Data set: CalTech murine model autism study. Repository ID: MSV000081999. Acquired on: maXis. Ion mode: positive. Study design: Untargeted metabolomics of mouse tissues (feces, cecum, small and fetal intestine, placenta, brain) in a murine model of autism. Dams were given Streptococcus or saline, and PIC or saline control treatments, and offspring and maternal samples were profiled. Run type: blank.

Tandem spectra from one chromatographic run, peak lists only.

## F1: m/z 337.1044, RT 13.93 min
337.104 100
303.679 20
335.184 16
211.095 13
87.063 12
134.994 12
119.091 12
335.165 11
239.121 11
315.227 11
195.122 9
252.841 9
200.110 7
333.058 5

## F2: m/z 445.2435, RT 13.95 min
445.243 100
399.240 25
80.947 18
443.319 14
379.166 7
246.213 6
90.981 6
283.150 5
254.868 5
359.191 5
188.993 4
312.097 4
330.998 4
287.183 4

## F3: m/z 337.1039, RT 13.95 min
337.107 100
332.124 14
319.262 14
335.225 14
290.828 13
179.095 12
155.086 11
299.124 10
269.005 9
335.165 9
250.860 9
190.901 8
335.186 8
115.077 7

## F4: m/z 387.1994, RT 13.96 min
387.196 100
385.253 51
80.951 14
90.975 8
364.864 7
385.319 7
213.983 7
362.880 6
341.199 5
218.837 4
250.951 4
185.050 4
191.180 4
383.294 4

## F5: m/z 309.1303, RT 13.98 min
309.133 100
80.947 36
90.975 17
184.889 13
235.132 11
270.283 10
190.907 10
291.727 9
281.139 9
82.948 8
199.002 8
269.298 8
307.138 8
223.134 6

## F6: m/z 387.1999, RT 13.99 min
387.200 100
385.255 55
341.195 17
218.924 9
95.087 8
226.960 7
184.879 6
385.184 6
283.152 6
205.182 5
80.946 5
324.271 5
381.071 5
121.104 5

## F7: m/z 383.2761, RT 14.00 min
383.275 100
216.920 18
381.246 11
80.946 9
321.043 8
135.990 7
261.061 7
282.277 7
210.980 7
324.191 6
325.054 6
340.180 6
213.007 6
377.980 6

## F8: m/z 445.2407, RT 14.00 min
445.242 100
443.334 24
443.295 19
400.238 15
399.236 13
107.967 11
341.200 8
80.948 8
275.126 7
132.990 6
244.083 6
443.240 6
235.001 6
140.067 5

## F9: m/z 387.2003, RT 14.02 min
387.199 100
385.257 81
216.920 30
80.947 16
135.004 16
341.192 15
385.299 14
283.150 12
222.993 11
287.130 10
337.221 10
183.933 9
249.147 9
346.940 8

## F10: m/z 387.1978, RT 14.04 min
387.201 100
385.257 44
341.198 9
90.976 8
385.224 7
207.073 6
339.318 5
385.001 4
216.926 4
269.173 4
82.944 4
315.386 4
346.962 4
384.697 4

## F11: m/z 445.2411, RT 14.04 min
445.241 100
443.324 20
80.950 8
172.982 5
293.025 4
321.890 4
124.998 4
339.178 4
443.127 4
226.904 4
332.877 4
337.192 4
399.240 4
226.947 3

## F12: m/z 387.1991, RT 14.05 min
387.203 100
385.256 85
163.004 8
341.200 7
282.825 7
137.088 6
174.107 6
236.828 6
344.794 6
182.894 6
216.899 6
284.815 5
342.778 5
216.925 5

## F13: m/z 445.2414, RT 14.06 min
445.241 100
443.334 25
399.242 14
443.289 11
219.065 8
216.930 8
424.447 7
353.191 7
386.994 6
400.236 6
90.975 6
276.896 6
404.976 6
264.986 5

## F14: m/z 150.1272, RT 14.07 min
150.129 100
80.948 24
110.074 9
135.093 7
90.969 6

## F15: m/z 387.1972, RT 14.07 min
387.194 100
385.256 43
216.923 22
341.187 16
218.921 16
82.945 14
115.964 12
339.353 12
304.984 11
189.068 11
348.992 10
208.922 9
218.131 9
380.781 8

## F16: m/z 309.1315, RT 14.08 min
309.130 100
80.946 19
90.975 19
140.898 9
189.012 8
307.169 8
163.089 8
270.277 8
82.945 7
223.136 7
291.276 7
307.151 7
184.890 6
262.968 6

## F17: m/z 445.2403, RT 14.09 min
445.242 100
443.332 21
216.926 9
399.232 9
289.041 5
132.989 5
80.948 5
274.970 4
377.002 4
217.991 3
353.209 3
90.975 3
443.138 3
125.979 3

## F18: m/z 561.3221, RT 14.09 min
559.515 100
561.322 84
559.380 69
515.311 9
559.435 8
559.278 7
184.887 7
422.882 7
226.949 6
195.103 5
90.975 5
124.085 4
245.232 4
156.990 4

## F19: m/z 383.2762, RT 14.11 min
383.275 100
338.343 21
341.194 17
259.292 13
381.136 13
190.899 11
87.047 10
344.049 10
381.211 9
80.946 8
262.945 8
284.110 7
316.916 7
381.327 7

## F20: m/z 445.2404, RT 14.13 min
445.242 100
443.338 14
399.238 12
443.288 11
81.066 6
274.989 6
341.190 5
228.944 5
109.085 5
131.027 5
286.900 5
200.955 5
339.298 5
405.985 4

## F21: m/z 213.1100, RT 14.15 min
213.112 100
130.084 18
173.106 9
153.167 6
131.089 5

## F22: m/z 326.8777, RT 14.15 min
90.976 100
158.966 86
261.894 61
243.885 44
233.905 44
263.885 29
279.904 27
325.206 16
190.913 15
210.888 15
239.877 14
325.165 14
292.070 13
306.907 12

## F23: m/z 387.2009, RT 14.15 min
387.199 100
385.259 15
218.921 11
90.976 5
173.095 5
342.118 5
148.937 4
218.843 4
259.015 4
318.922 4
339.339 4
360.967 4
381.024 4
160.038 3

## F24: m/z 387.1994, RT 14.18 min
387.198 100
385.254 38
216.927 17
385.292 16
385.201 11
326.949 8
245.111 6
162.902 6
218.932 5
190.902 5
341.190 5
289.102 5
252.877 4
327.167 4

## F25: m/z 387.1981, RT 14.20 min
387.201 100
385.256 47
216.922 16
385.293 16
385.216 14
341.199 10
80.947 9
339.367 9
371.234 7
295.193 7
218.933 7
95.083 6
219.901 6
303.746 6

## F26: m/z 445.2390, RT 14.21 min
445.240 100
443.307 13
399.225 13
206.893 6
256.987 4
378.867 4
271.190 4
115.957 4
375.961 4
399.353 4
443.267 4
285.130 3
375.206 3
443.159 3

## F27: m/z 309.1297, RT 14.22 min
309.128 100
246.944 16
80.946 14
307.037 14
141.145 12
140.958 11
157.064 11
95.085 10
153.048 10
199.106 10
96.924 9
268.295 9
82.942 8
140.899 8

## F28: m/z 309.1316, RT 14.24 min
309.131 100
80.947 28
140.903 18
196.094 14
242.848 14
82.941 13
138.911 12
226.947 12
90.974 10
225.109 10
172.983 9
286.892 7
307.183 6

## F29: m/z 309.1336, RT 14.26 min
309.134 100
140.904 18
277.227 13
138.906 13
175.033 9
277.177 9
182.897 8
80.946 7
198.091 7
85.103 7
307.102 7
142.118 6

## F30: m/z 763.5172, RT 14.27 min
101.071 100
184.073 39
760.581 15
761.584 9
763.512 6
185.077 5
759.499 4

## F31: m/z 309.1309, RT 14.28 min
309.133 100
296.272 13
82.944 11
247.074 10
275.183 9
80.945 8
159.046 8
90.970 7
107.964 7
106.948 7
269.278 6
270.280 5
282.845 4

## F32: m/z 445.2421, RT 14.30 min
445.242 100
443.308 15
140.071 10
443.337 9
80.947 9
353.111 7
399.227 6
442.874 6
107.965 5
341.311 5
382.949 5
353.675 5
117.966 5
306.990 5

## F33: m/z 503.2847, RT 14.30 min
503.284 100
501.377 16
399.233 9
457.266 9
501.338 8
141.071 8
384.862 7
209.022 7
258.883 6
501.271 6
501.304 6
82.944 6
133.975 6
170.991 6

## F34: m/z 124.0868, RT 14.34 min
124.088 100
123.959 11
123.092 3
124.039 1
123.055 1

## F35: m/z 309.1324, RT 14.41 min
309.133 100
85.104 14
80.946 12
190.892 11
140.069 11
90.954 10
249.069 9
107.964 8
270.281 8
303.998 8
293.104 8
174.941 8
90.976 7
307.071 7

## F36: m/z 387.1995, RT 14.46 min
387.199 100
385.255 40
216.924 18
341.198 9
153.055 6
218.918 6
82.946 6
151.877 5
181.017 5
190.969 5
350.804 5
353.902 5
249.900 5
187.947 4

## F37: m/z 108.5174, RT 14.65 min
97.011 100
98.013 49
88.003 42
98.947 29

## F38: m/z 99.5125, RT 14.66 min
97.009 100
88.003 17
98.009 15
89.001 8

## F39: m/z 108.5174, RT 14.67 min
98.014 100
97.008 32
107.014 23
96.010 20
87.004 18
100.009 13
86.008 10
78.000 8
106.019 8
81.068 8
81.996 8
101.007 7
97.946 5
79.938 5

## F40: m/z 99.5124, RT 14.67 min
97.009 100
88.004 31
87.004 22
96.010 18
98.008 14
89.001 8
89.949 5
97.972 4
90.956 4
91.008 4
79.003 4
87.888 4
92.949 4
83.995 3

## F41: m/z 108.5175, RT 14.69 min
87.004 100
98.012 58
96.009 58
99.014 15
105.015 15
97.010 12
86.005 10
77.997 8
99.947 6
106.017 6
97.031 5
96.989 5
88.004 5
100.012 3

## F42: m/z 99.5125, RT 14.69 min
97.009 100
96.009 49
87.004 35
88.006 16
98.007 13
78.000 7
97.063 3
88.026 3

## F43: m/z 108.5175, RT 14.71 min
87.004 100
96.009 64
98.014 21
105.015 13
86.008 12
78.000 9
95.011 7
99.014 6
106.016 6
107.017 5
97.950 4
83.000 4

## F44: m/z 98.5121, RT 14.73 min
96.009 100
87.005 54
97.009 12
95.013 12
88.003 7
77.999 6
88.024 6
90.948 4

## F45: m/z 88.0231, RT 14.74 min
86.005 100

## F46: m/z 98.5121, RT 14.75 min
96.010 100
87.004 74
90.948 12
88.005 9
77.998 8
97.010 8
95.009 4

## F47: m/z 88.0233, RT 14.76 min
86.007 100
78.000 28
77.001 18

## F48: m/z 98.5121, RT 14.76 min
87.004 100
96.010 96
95.012 13
97.010 11
86.008 7
90.947 6
77.998 6

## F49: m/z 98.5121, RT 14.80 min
96.009 100
87.004 79
95.013 9
77.999 9
97.010 8
90.947 6

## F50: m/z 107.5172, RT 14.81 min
87.004 100
86.006 99
95.012 95
98.014 26
104.017 17
84.014 16
96.009 15
105.013 12
74.941 10
97.866 9
89.939 8
103.880 6

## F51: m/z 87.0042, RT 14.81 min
87.005 100
77.521 13

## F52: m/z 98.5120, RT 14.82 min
87.004 100
96.009 93
97.011 9
77.999 8
90.947 8
86.008 7
95.012 5

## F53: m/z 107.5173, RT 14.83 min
86.006 100
87.005 94
95.011 77
97.012 38
98.014 24
88.951 17
100.942 16
96.012 15
90.946 10
77.004 9
97.956 8
86.977 5

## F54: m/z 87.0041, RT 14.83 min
87.002 100
85.007 23

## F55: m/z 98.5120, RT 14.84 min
96.009 100
87.004 89
77.998 7
90.947 5
86.008 5
95.011 5
88.000 4
97.009 3

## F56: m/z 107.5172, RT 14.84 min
86.007 100
87.003 35
98.018 23
95.011 17
99.008 14
88.953 10
96.025 8
96.009 8
104.019 8
104.032 7
105.014 6
105.032 6
100.938 5
97.954 5

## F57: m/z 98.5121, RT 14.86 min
96.009 100
87.003 76
95.011 8
90.947 7
78.000 6
86.007 4
